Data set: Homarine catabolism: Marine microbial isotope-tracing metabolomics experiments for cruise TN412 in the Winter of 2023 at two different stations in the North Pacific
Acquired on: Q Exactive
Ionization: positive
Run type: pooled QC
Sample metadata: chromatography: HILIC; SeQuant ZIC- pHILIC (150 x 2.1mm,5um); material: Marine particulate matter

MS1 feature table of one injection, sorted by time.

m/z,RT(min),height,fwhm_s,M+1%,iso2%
149.060,4.51,2.4e4,17,-,-
194.068,4.53,9.6e4,17,-,-
289.069,4.53,6.5e4,30,-,-
73.066,4.53,3.7e4,40,-,-
145.986,4.53,3.6e4,43,-,-
150.027,4.53,3.0e4,11,-,-
183.102,4.53,2.4e4,4,-,-
170.118,4.55,1.4e5,33,-,-
112.051,4.55,5.7e4,9,-,-
116.017,4.55,3.3e4,52,-,-
286.213,4.55,3.2e4,22,-,-
522.014,4.55,2.7e4,11,-,-
127.087,4.55,2.7e4,11,-,-
245.096,4.55,2.6e4,25,-,-
124.112,4.56,4.8e4,25,-,-
366.373,4.56,3.2e4,16,-,-
213.094,4.58,4.3e4,24,-,-
235.081,4.58,4.1e4,52,-,-
217.089,4.58,3.2e4,56,-,-
64.017,4.58,2.4e4,8,-,-
112.421,4.59,5.6e4,11,-,-
114.128,4.59,3.5e4,107,-,-
66.035,4.59,3.4e4,39,-,-
107.086,4.59,3.0e4,43,-,-
91.051,4.59,2.6e4,32,-,-
226.053,4.59,2.5e4,12,-,-
294.952,4.61,1.2e5,343,-,-
223.118,4.61,3.2e4,23,-,-
97.065,4.61,3.1e4,40,-,-
149.117,4.61,2.6e4,8,-,-
139.018,4.61,2.6e4,6,-,-
270.038,4.62,3.4e4,22,-,-
153.091,4.62,3.2e4,20,-,-
429.279,4.62,3.0e4,22,-,-
184.920,4.62,2.9e4,7,-,-
137.069,4.64,7.2e4,12,-,-
350.918,4.64,3.2e4,30,-,-
205.107,4.64,3.0e4,8,-,-
310.062,4.64,2.6e4,8,-,-
115.087,4.65,1.6e5,13,-,-
352.072,4.65,3.3e4,36,-,-
154.087,4.65,2.8e4,40,-,-
408.223,4.68,3.3e4,29,-,-
100.040,4.68,3.2e4,32,-,-
339.088,4.68,2.7e4,14,-,-
148.097,4.70,3.6e4,27,-,-
131.057,4.70,3.2e4,29,-,-
316.285,4.70,2.6e4,12,-,-
166.098,4.71,6.2e4,31,-,-
112.421,4.73,5.2e4,18,-,-
112.175,4.73,2.6e4,9,-,-
110.072,4.73,2.4e4,12,-,-
95.019,4.74,3.5e4,10,-,-
108.081,4.74,2.9e4,8,-,-
66.035,4.74,2.7e4,22,-,-
192.077,4.76,1.1e5,18,-,-
118.123,4.76,3.8e4,17,-,-
215.088,4.76,3.0e4,40,-,-
114.113,4.76,2.9e4,20,-,-
172.097,4.76,2.4e4,20,-,-
120.102,4.78,2.3e5,12,-,-
318.028,4.78,4.0e4,88,-,-
233.915,4.78,3.6e4,14,-,-
82.053,4.78,3.0e4,29,-,-
210.107,4.78,2.8e4,17,-,-
174.185,4.78,2.8e4,29,-,-
424.264,4.79,3.2e4,18,-,-
189.123,4.81,3.3e4,37,-,-
473.958,4.81,2.6e4,15,-,-
173.081,4.81,2.6e4,20,-,-
230.140,4.82,2.6e4,13,-,-
125.090,4.82,2.5e4,15,-,-
209.103,4.84,2.4e5,25,-,-
103.956,4.84,3.0e4,18,-,-
357.099,4.84,2.5e4,18,-,-
84.081,4.85,2.5e4,9,-,-
112.175,4.87,3.2e4,8,-,-
506.040,4.87,3.1e4,7,-,-
266.007,4.87,3.1e4,9,-,-
254.161,4.88,8.2e4,18,-,-
251.160,4.88,4.4e4,29,-,-
112.200,4.88,3.2e4,82,-,-
436.343,4.88,2.9e4,30,-,-
145.986,4.88,2.7e4,9,-,-
112.051,4.88,2.6e4,8,-,-
88.051,4.88,2.4e4,5,-,-
89.108,4.90,8.1e4,99,-,-
139.018,4.90,3.2e4,25,-,-
355.368,4.90,2.9e4,27,-,-
207.018,4.90,2.8e4,11,-,-
151.087,4.90,2.4e4,7,-,-
432.238,4.90,2.4e4,17,-,-
246.243,4.91,4.3e4,10,-,-
101.072,4.91,2.9e4,26,-,-
266.866,4.91,2.8e4,13,-,-
332.186,4.91,2.7e4,9,-,-
132.102,4.93,7.5e4,21,-,-
380.192,4.93,4.8e4,31,-,-
339.088,4.93,2.5e4,18,-,-
313.144,4.94,5.4e4,17,-,-
77.039,4.94,3.3e4,102,-,-
278.202,4.94,2.5e4,9,-,-
313.997,4.97,6.1e4,72,-,-
135.102,4.97,3.3e4,40,-,-
243.207,4.97,2.5e4,6,-,-
111.092,5.02,3.1e4,65,-,-
157.097,5.02,3.1e4,71,-,-
332.163,5.02,2.5e4,24,-,-
164.137,5.04,3.6e4,106,-,-
334.945,5.04,2.6e4,6,-,-
108.081,5.04,2.4e4,8,-,-
326.900,5.05,5.6e4,106,-,-
474.201,5.05,4.2e4,28,-,-
213.094,5.05,3.7e4,18,-,-
282.119,5.05,3.2e4,23,-,-
160.097,5.05,3.2e4,35,-,-
244.191,5.05,3.0e4,12,-,-
127.033,5.07,4.1e4,30,-,-
522.014,5.07,2.9e4,10,-,-
112.051,5.07,2.6e4,11,-,-
104.107,5.08,3.1e4,11,-,-
87.056,5.08,2.7e4,51,-,-
110.072,5.08,2.5e4,5,-,-
139.988,5.10,3.3e4,38,-,-
420.146,5.10,3.0e4,17,-,-
270.098,5.10,2.7e4,18,-,-
97.992,5.11,3.8e4,12,-,-
170.118,5.11,2.6e4,13,-,-
102.128,5.11,2.4e4,9,-,-
117.103,5.13,4.5e4,17,-,-
158.081,5.13,3.6e4,15,-,-
199.181,5.13,3.2e4,32,-,-
310.926,5.14,1.4e5,227,-,-
269.101,5.14,1.4e5,24,-,-
85.052,5.14,9.7e4,11,-,-
335.979,5.14,4.0e4,49,-,-
244.264,5.14,3.2e4,17,-,-
288.290,5.14,2.4e4,6,-,-
112.421,5.16,6.1e4,5,-,-
111.805,5.16,5.7e4,13,-,-
149.092,5.16,3.2e4,15,-,-
125.091,5.16,2.8e4,21,-,-
269.108,5.17,1.3e5,28,24,17
95.025,5.19,1.4e5,255,-,-
106.066,5.19,4.2e4,35,-,-
112.025,5.19,3.6e4,118,-,-
270.104,5.20,3.4e4,5,-,-
266.007,5.20,3.0e4,17,-,-
112.087,5.22,7.4e4,37,-,-
88.051,5.22,3.0e4,15,-,-
149.117,5.22,2.9e4,40,-,-
243.207,5.22,2.7e4,14,-,-
214.065,5.24,2.3e5,53,-,-
153.139,5.24,4.4e4,10,-,-
332.163,5.24,3.8e4,39,-,-
186.222,5.24,3.1e4,5,-,-
111.067,5.24,3.0e4,21,-,-
165.139,5.24,2.8e4,7,-,-
139.018,5.24,2.8e4,6,-,-
166.975,5.24,2.5e4,28,-,-
137.065,5.25,1.9e5,6,-,-
141.114,5.25,3.7e4,48,-,-
101.072,5.25,2.7e4,16,-,-
162.900,5.25,2.6e4,33,-,-
146.926,5.25,2.5e4,9,-,-
288.944,5.27,1.9e5,197,-,-
78.956,5.27,9.8e4,71,-,-
158.081,5.27,2.9e4,4,-,-
146.064,5.28,4.3e4,21,-,-
230.140,5.28,3.1e4,55,-,-
208.170,5.28,2.8e4,7,-,-
431.100,5.30,5.7e4,23,-,-
215.068,5.30,3.3e4,28,-,-
174.113,5.30,3.2e4,28,-,-
297.041,5.30,3.2e4,29,-,-
424.264,5.30,3.0e4,11,-,-
282.030,5.30,2.9e4,21,-,-
432.238,5.30,2.8e4,6,-,-
96.045,5.31,6.3e4,18,-,-
314.180,5.31,2.8e4,17,-,-
145.061,5.31,2.5e4,12,-,-
85.077,5.31,2.4e4,25,-,-
138.056,5.33,6.2e4,17,-,-
138.062,5.33,4.9e4,18,-,-
172.097,5.33,3.5e4,36,-,-
139.059,5.33,3.4e4,17,-,-
421.174,5.33,3.3e4,29,-,-
82.053,5.33,3.0e4,11,-,-
338.056,5.34,6.9e4,121,-,-
108.081,5.34,3.4e4,32,-,-
119.036,5.34,3.4e4,14,-,-
219.134,5.34,2.6e4,20,-,-
310.311,5.36,3.4e4,72,-,-
123.056,5.36,2.4e4,8,-,-
386.043,5.37,1.1e5,18,-,-
112.421,5.37,5.2e4,14,-,-
239.150,5.37,3.2e4,26,-,-
226.129,5.39,5.1e4,18,-,-
154.086,5.39,3.6e4,17,-,-
112.175,5.39,3.6e4,11,-,-
233.112,5.39,2.5e4,14,-,-
207.018,5.39,2.4e4,10,-,-
270.039,5.40,2.5e4,7,-,-
339.088,5.40,2.5e4,22,-,-
350.919,5.42,3.7e4,17,-,-
366.373,5.42,3.3e4,37,-,-
380.192,5.42,2.5e4,10,-,-
139.066,5.42,2.5e4,15,-,-
506.040,5.42,2.5e4,6,-,-
258.170,5.43,8.3e4,24,-,-
112.421,5.43,6.3e4,4,-,-
158.154,5.43,3.7e4,40,-,-
139.018,5.43,3.2e4,7,-,-
186.222,5.43,2.9e4,9,-,-
262.144,5.43,2.5e4,9,-,-
282.031,5.43,2.4e4,8,-,-
137.065,5.45,2.0e5,6,-,-
147.113,5.45,1.1e5,17,-,-
198.080,5.45,1.0e5,19,-,-
115.051,5.45,3.5e4,10,-,-
153.139,5.45,3.3e4,10,-,-
64.017,5.45,2.5e4,18,-,-
106.053,5.45,2.5e4,12,-,-
100.040,5.47,3.7e4,13,-,-
272.033,5.47,3.6e4,6,-,-
167.107,5.48,3.4e4,34,-,-
73.077,5.48,2.8e4,7,-,-
155.107,5.48,2.6e4,10,-,-
355.369,5.50,3.6e4,21,-,-
124.040,5.51,3.4e4,24,-,-
110.072,5.51,2.8e4,31,-,-
62.983,5.53,6.2e4,30,-,-
421.174,5.53,3.7e4,11,-,-
473.958,5.53,2.9e4,5,-,-
142.123,5.54,3.4e4,9,-,-
111.067,5.56,3.2e4,7,-,-
199.181,5.57,2.9e4,16,-,-
95.061,5.59,1.7e5,171,-,-
112.421,5.59,5.4e4,9,-,-
194.139,5.59,3.4e4,9,-,-
139.018,5.59,2.6e4,35,-,-
100.040,5.60,3.8e4,13,-,-
164.137,5.60,3.3e4,42,-,-
145.986,5.60,3.3e4,29,-,-
424.264,5.60,3.0e4,36,-,-
285.298,5.60,2.6e4,6,-,-
217.089,5.62,2.9e4,27,-,-
149.118,5.62,2.6e4,15,-,-
112.076,5.62,2.5e4,13,-,-
87.056,5.63,2.9e4,16,-,-
227.183,5.63,2.6e4,29,-,-
170.118,5.63,2.5e4,7,-,-
316.285,5.65,2.8e4,14,-,-
304.248,5.65,2.4e4,28,-,-
506.040,5.66,2.8e4,6,-,-
288.290,5.66,2.6e4,8,-,-
125.096,5.68,2.4e4,7,-,-
135.102,5.70,3.0e4,42,-,-
350.919,5.70,3.0e4,14,-,-
66.035,5.70,2.6e4,36,-,-
111.067,5.70,2.6e4,5,-,-
114.067,5.71,1.6e5,19,-,-
122.097,5.71,2.9e4,45,-,-
278.203,5.71,2.7e4,15,-,-
95.019,5.71,2.5e4,15,-,-
124.076,5.71,2.4e4,10,-,-
351.132,5.73,2.9e4,7,-,-
208.170,5.73,2.5e4,15,-,-
96.081,5.74,9.9e4,132,-,-
172.170,5.74,3.1e4,24,-,-
159.031,5.74,3.0e4,7,-,-
316.189,5.74,2.9e4,14,-,-
128.071,5.74,2.8e4,8,-,-
114.113,5.76,2.7e4,13,-,-
110.061,5.77,6.1e4,25,-,-
302.306,5.77,2.8e4,14,-,-
312.026,5.77,2.4e4,9,-,-
112.050,5.79,3.4e4,11,-,-
244.264,5.79,2.6e4,17,-,-
216.096,5.79,2.5e4,7,-,-
81.045,5.82,1.4e5,76,-,-
152.048,5.82,4.4e4,58,-,-
355.369,5.82,3.1e4,13,-,-
142.123,5.82,2.9e4,7,-,-
282.031,5.82,2.7e4,6,-,-
102.128,5.82,2.6e4,21,-,-
91.042,5.83,3.9e4,40,-,-
332.186,5.83,2.5e4,9,-,-
191.071,5.85,3.3e4,19,-,-
117.066,5.86,5.9e4,25,-,-
141.114,5.86,2.6e4,18,-,-
114.119,5.88,2.0e5,430,-,-
432.238,5.88,2.8e4,18,-,-
207.018,5.88,2.7e4,12,-,-
423.183,5.88,2.7e4,20,-,-
99.100,5.88,2.6e4,6,-,-
369.135,5.89,2.6e4,13,-,-
195.088,5.91,2.5e4,9,-,-
384.403,5.92,3.8e4,14,-,-
112.175,5.92,3.2e4,19,-,-
65.027,5.92,2.7e4,31,-,-
335.029,5.94,6.7e4,26,-,-
342.107,5.94,3.4e4,15,-,-
85.077,5.94,3.2e4,9,-,-
233.915,5.94,2.8e4,6,-,-
99.056,5.96,1.4e5,254,-,-
150.027,5.96,3.0e4,36,-,-
216.096,5.96,2.5e4,10,-,-
112.062,5.97,1.1e5,7,-,-
97.040,5.97,4.9e4,18,-,-
139.988,5.97,3.5e4,13,-,-
96.056,5.97,3.0e4,11,-,-
316.285,5.97,2.6e4,7,-,-
70.041,5.97,2.6e4,5,-,-
420.006,5.99,5.6e4,15,-,-
196.083,6.00,1.8e5,22,-,-
358.234,6.00,4.5e4,11,-,-
310.311,6.00,3.7e4,37,-,-
404.032,6.00,3.7e4,16,-,-
157.097,6.00,3.1e4,24,-,-
226.054,6.00,3.0e4,5,-,-
366.374,6.00,3.0e4,9,-,-
245.096,6.00,2.7e4,13,-,-
334.311,6.00,2.6e4,6,-,-
107.967,6.02,1.1e5,19,-,-
293.896,6.02,5.5e4,13,-,-
228.123,6.02,4.1e4,61,-,-
435.981,6.02,3.5e4,14,-,-
100.040,6.02,3.2e4,16,-,-
114.128,6.02,3.1e4,13,-,-
151.087,6.02,2.8e4,6,-,-
124.040,6.02,2.8e4,7,-,-
90.092,6.03,1.5e5,19,-,-
241.155,6.03,1.5e5,255,-,-
112.421,6.03,5.7e4,6,-,-
64.017,6.03,3.7e4,28,-,-
73.077,6.03,3.0e4,27,-,-
208.170,6.03,3.0e4,11,-,-
126.066,6.03,2.7e4,18,-,-
166.087,6.03,2.5e4,6,-,-
158.081,6.05,3.6e4,52,-,-
123.941,6.06,1.1e5,16,-,-
266.007,6.06,3.4e4,21,-,-
139.915,6.08,1.0e5,18,-,-
199.111,6.08,8.5e4,14,-,-
192.009,6.08,4.5e4,17,-,-
309.870,6.08,4.1e4,14,-,-
112.200,6.08,4.0e4,41,-,-
224.892,6.08,4.0e4,16,-,-
77.039,6.08,3.2e4,17,-,-
208.919,6.09,5.2e4,17,-,-
215.088,6.09,3.9e4,46,-,-
91.051,6.09,3.0e4,15,-,-
85.077,6.09,2.9e4,5,-,-
474.202,6.09,2.8e4,14,-,-
135.102,6.09,2.8e4,16,-,-
297.041,6.09,2.5e4,8,-,-
492.324,6.11,5.0e4,15,-,-
111.067,6.11,3.6e4,22,-,-
176.035,6.11,3.2e4,13,-,-
128.071,6.11,2.7e4,11,-,-
292.015,6.12,2.0e5,268,-,-
91.030,6.12,8.9e4,187,-,-
257.267,6.12,5.2e4,40,-,-
105.045,6.12,3.9e4,30,-,-
88.051,6.12,3.6e4,25,-,-
473.958,6.12,2.6e4,9,-,-
277.199,6.14,1.8e5,357,-,-
116.107,6.14,1.3e5,46,-,-
95.025,6.14,1.1e5,71,-,-
96.081,6.14,9.3e4,7,-,-
319.055,6.14,6.9e4,25,-,-
135.121,6.14,5.6e4,21,-,-
156.049,6.14,3.9e4,12,-,-
97.992,6.14,3.3e4,18,-,-
217.089,6.15,4.7e4,7,-,-
186.222,6.15,2.7e4,5,-,-
313.176,6.17,1.2e5,128,-,-
251.985,6.17,9.5e4,111,-,-
112.082,6.17,2.6e4,7,-,-
191.111,6.17,2.4e4,17,-,-
357.099,6.18,4.4e4,22,-,-
262.144,6.18,4.3e4,42,-,-
115.095,6.18,3.7e4,14,-,-
256.264,6.20,2.2e5,312,-,-
391.285,6.20,1.4e5,543,-,-
336.326,6.20,7.7e4,54,-,-
365.208,6.20,5.8e4,28,-,-
384.359,6.20,5.6e4,25,-,-
421.174,6.20,3.9e4,7,-,-
156.102,6.20,3.8e4,19,-,-
89.060,6.20,3.3e4,10,-,-
172.097,6.22,4.1e4,6,-,-
332.186,6.23,3.2e4,13,-,-
261.121,6.25,7.5e4,78,-,-
199.170,6.25,4.4e4,71,-,-
112.025,6.25,4.3e4,11,-,-
340.348,6.25,4.2e4,29,-,-
236.073,6.25,3.8e4,74,-,-
161.096,6.26,1.0e5,121,-,-
